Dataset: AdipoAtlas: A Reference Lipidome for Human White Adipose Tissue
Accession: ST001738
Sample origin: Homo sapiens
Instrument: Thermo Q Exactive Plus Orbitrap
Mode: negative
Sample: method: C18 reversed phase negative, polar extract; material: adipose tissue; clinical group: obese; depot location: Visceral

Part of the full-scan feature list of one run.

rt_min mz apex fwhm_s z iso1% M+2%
16.07 333.898 5.9e4 9 - - -
16.07 124.991 3.8e4 14 - - -
16.08 226.966 9.8e5 7 1 3 15
16.08 571.469 5.8e5 8 - - -
16.08 139.007 3.8e5 5 1 4 5
16.08 809.537 2.1e5 11 - - -
16.08 663.536 8.6e4 7 1 54 -
16.08 265.148 8.2e4 9 - - -
16.08 309.174 4.0e4 8 - - -
16.08 856.532 4.0e4 7 1 53 -
16.08 790.515 3.9e4 5 1 56 -
16.09 739.540 3.8e5 7 - - -
16.09 788.545 2.7e5 7 1 38 14
16.09 184.007 2.6e5 1327 1 8 -
16.09 159.979 2.2e5 9 - - -
16.09 227.967 1.3e5 8 1 17 -
16.09 249.978 1.2e5 24 - - -
16.09 811.532 8.2e4 7 - - -
16.09 198.922 7.9e4 8 - - -
16.09 144.904 7.9e4 6 - - -
16.09 110.943 6.9e4 12 - - -
16.09 784.550 6.9e4 6 1 49 -
16.09 146.901 6.5e4 6 - - -
16.09 189.008 5.8e4 10 - - -
16.09 188.894 5.6e4 6 - - -
16.09 575.356 5.2e4 9 1 30 -
16.09 508.472 4.8e4 9 1 45 -
16.09 842.525 4.5e4 9 - - -
16.09 190.891 4.4e4 5 - - -
16.09 209.095 4.2e4 16 - - -
16.09 853.579 4.1e4 6 - - -
16.09 200.919 4.1e4 11 - - -
16.10 146.961 1.9e5 76 - - -
16.10 756.518 8.5e4 10 - - -
16.10 146.938 6.5e4 13 - - -
16.10 137.028 4.6e4 6 - - -
16.10 192.929 4.4e4 13 - - -
16.10 840.531 4.2e4 10 - - -
16.11 152.925 7.0e4 37 - - -
16.11 156.929 4.9e4 11 - - -
16.12 836.544 1.8e5 8 1 51 -
16.12 743.556 1.1e5 7 - - -
16.12 130.983 1.1e5 9 1 18 16
16.12 154.933 8.1e4 14 - - -
16.12 580.475 7.1e4 10 - - -
16.12 746.542 5.0e4 17 - - -
16.12 803.542 4.7e4 9 - - -
16.12 158.928 4.0e4 9 - - -
16.12 547.322 1.4e5 16 1 35 -
16.12 110.934 1.1e5 366 - - -
16.12 116.004 4.8e4 11 - - -
16.12 712.492 4.4e4 12 - - -
16.12 160.983 4.1e4 6 - - -
16.12 768.518 3.8e4 12 1 54 -
16.13 570.466 1.1e6 9 - - -
16.13 721.502 5.0e5 11 1 42 14
16.13 597.485 4.3e5 11 1 40 10
16.13 108.935 2.4e5 360 - - -
16.13 117.000 1.9e5 12 - - -
16.13 788.523 1.8e5 8 1 48 -
16.13 810.527 1.7e5 7 - - -
16.13 451.291 1.5e5 19 - - -
16.13 514.275 9.8e4 16 1 41 -
16.13 974.603 9.7e4 11 1 58 26
16.13 101.934 6.3e4 32 - - -
16.13 757.521 4.9e4 9 - - -
16.13 780.518 4.7e4 7 1 46 -
16.13 896.587 4.7e4 5 1 42 -
16.13 738.508 4.4e4 8 - - -
16.13 909.625 4.1e4 10 - - -
16.14 906.616 1.0e6 11 - - -
16.14 747.520 6.2e5 8 1 49 9
16.14 531.349 5.6e5 10 1 35 10
16.14 737.537 4.9e5 14 1 48 -
16.14 572.463 3.2e5 11 1 37 7
16.14 583.504 1.6e5 11 - - -
16.14 530.353 1.5e5 10 - - -
16.14 128.035 1.3e5 14 - - -
16.14 876.576 1.2e5 13 1 57 18
16.14 814.539 1.0e5 7 - - -
16.14 606.491 9.5e4 10 1 37 -
16.14 802.537 8.7e4 6 - - -
16.14 841.520 7.2e4 7 - - -
16.14 707.487 6.8e4 10 1 39 -
16.14 190.928 6.7e4 12 - - -
16.14 662.477 6.3e4 6 1 39 -
16.14 163.005 5.9e4 8 - - -
16.14 783.537 5.9e4 13 - - -
16.14 545.346 5.5e4 9 - - -
16.14 794.534 5.5e4 8 1 48 -
16.14 814.560 4.6e4 10 - - -
16.14 887.671 4.5e4 8 1 74 -
16.14 820.550 4.4e4 8 - - -
16.14 693.471 4.3e4 13 - - -
16.14 605.494 3.9e4 4 - - -
16.14 748.603 3.8e4 4 - - -
16.18 580.470 8.5e4 10 - - -
16.18 751.577 4.0e4 13 - - -
16.18 762.564 3.8e4 12 - - -
16.20 850.560 1.0e6 14 1 49 12
16.20 907.619 5.6e5 10 1 33 -
16.20 760.558 3.6e5 13 - - -
16.20 534.487 2.0e5 10 1 36 -
16.20 860.609 8.9e4 8 - - -
16.20 649.485 5.5e4 14 - - -
16.20 807.538 4.8e4 12 - - -
16.20 146.923 4.7e4 15 - - -
16.20 748.604 3.9e4 6 - - -
16.20 145.126 3.9e4 10 - - -
16.23 584.489 8.4e4 10 1 48 -
16.23 475.360 4.5e4 7 - - -
16.24 115.921 4.8e5 4 - - -
16.24 419.353 5.2e4 11 - - -
16.24 750.507 3.7e5 9 - - -
16.24 688.546 3.0e5 9 - - -
16.24 786.529 2.5e5 7 1 43 -
16.24 788.553 2.2e5 9 1 51 -
16.24 776.523 2.0e5 10 - - -
16.24 1450.132 2.0e5 11 1 88 53
16.24 761.561 1.7e5 13 - - -
16.24 812.544 1.4e5 8 1 54 -
16.24 648.482 1.4e5 14 - - -
16.24 110.934 1.2e5 2 - - -
16.24 806.534 1.1e5 11 - - -
16.24 782.534 1.1e5 13 - - -
16.24 799.527 9.3e4 17 - - -
16.24 752.524 8.7e4 9 1 62 -
16.24 751.562 8.3e4 9 1 39 -
16.24 720.497 5.9e4 14 - - -
16.24 861.612 5.5e4 3 - - -
16.24 186.894 4.4e4 12 - - -
16.25 100.933 4.0e5 7 - - -
16.25 764.555 6.9e4 11 - - -
16.25 918.547 5.8e4 19 - - -
16.26 100.904 1.5e5 472 - - -
16.26 799.549 4.5e4 8 - - -
16.27 751.511 1.8e5 8 - - -
16.28 687.543 7.0e5 10 - - -
16.28 115.921 4.7e5 6 - - -
16.28 818.534 1.5e5 7 1 47 -
16.28 777.526 7.5e4 17 - - -
16.28 714.508 6.4e4 8 1 46 -
16.29 100.905 2.1e5 12 - - -
16.29 689.549 7.7e4 8 1 18 -
16.29 767.532 4.2e4 7 - - -
16.31 226.966 1.4e5 6 1 9 -
16.31 790.539 5.9e5 8 1 52 12
16.31 766.530 2.2e5 8 - - -
16.31 808.550 1.1e5 16 1 50 -
16.31 659.513 1.0e5 7 1 40 -
16.31 606.510 9.2e4 10 1 43 -
16.31 877.523 9.1e4 11 1 50 15
16.31 747.530 4.9e4 11 - - -
16.31 832.511 4.4e4 9 - - -
16.31 772.609 4.3e4 7 1 36 26
16.31 1485.203 4.1e4 7 1 97 39
16.31 831.527 3.8e4 8 - - -
16.32 134.865 9.1e5 4 - - -
16.32 883.540 2.5e5 10 1 48 -
16.32 850.625 1.7e5 10 1 48 -
16.32 102.902 9.7e4 417 - - -
16.32 805.524 6.0e4 9 - - -
16.32 722.614 4.1e4 6 1 55 -
16.32 834.565 3.7e4 17 - - -
16.35 519.366 4.8e4 8 - - -
16.37 134.865 8.1e5 18 - - -
16.37 110.934 7.8e4 11 - - -
16.37 781.631 5.6e4 15 - - -
16.37 108.935 1.8e5 22 - - -
16.37 951.527 6.8e4 9 1 52 -
16.39 918.613 4.4e4 8 1 40 -
16.40 121.029 9.5e4 4 1 10 -
16.41 818.516 1.0e5 9 1 40 13
16.42 750.529 1.0e6 13 1 45 11
16.42 762.508 1.5e5 12 1 53 -
16.42 861.548 6.9e4 13 1 49 -
16.43 206.972 2.7e5 13 - - -
16.47 844.531 3.8e5 13 1 45 -
16.47 912.519 9.4e4 13 1 55 14
16.47 841.568 6.8e4 13 - - -
16.47 766.515 4.8e4 7 - - -
16.50 773.581 7.9e5 13 1 45 11
16.50 720.497 3.3e5 11 1 50 -
16.50 846.538 4.7e4 14 - - -
16.53 158.978 2.5e5 3 - - -
16.53 115.920 1.1e5 3 - - -
16.54 121.029 8.9e4 10 - - -
16.54 963.538 7.3e4 10 - - -
16.55 112.985 1.2e6 5 - - -
16.55 100.905 1.5e5 12 - - -
16.55 784.549 8.6e4 12 1 46 -
16.56 132.868 1.1e6 9 - - -
16.56 746.513 1.2e5 12 - - -
16.56 556.494 8.3e4 9 1 44 -
16.56 810.566 7.6e4 11 - - -
16.56 767.542 6.0e4 9 - - -
16.56 956.518 5.1e4 10 - - -
16.56 885.549 9.1e5 8 1 50 -
16.56 894.547 6.5e5 10 - - -
16.56 744.563 3.0e5 8 1 46 12
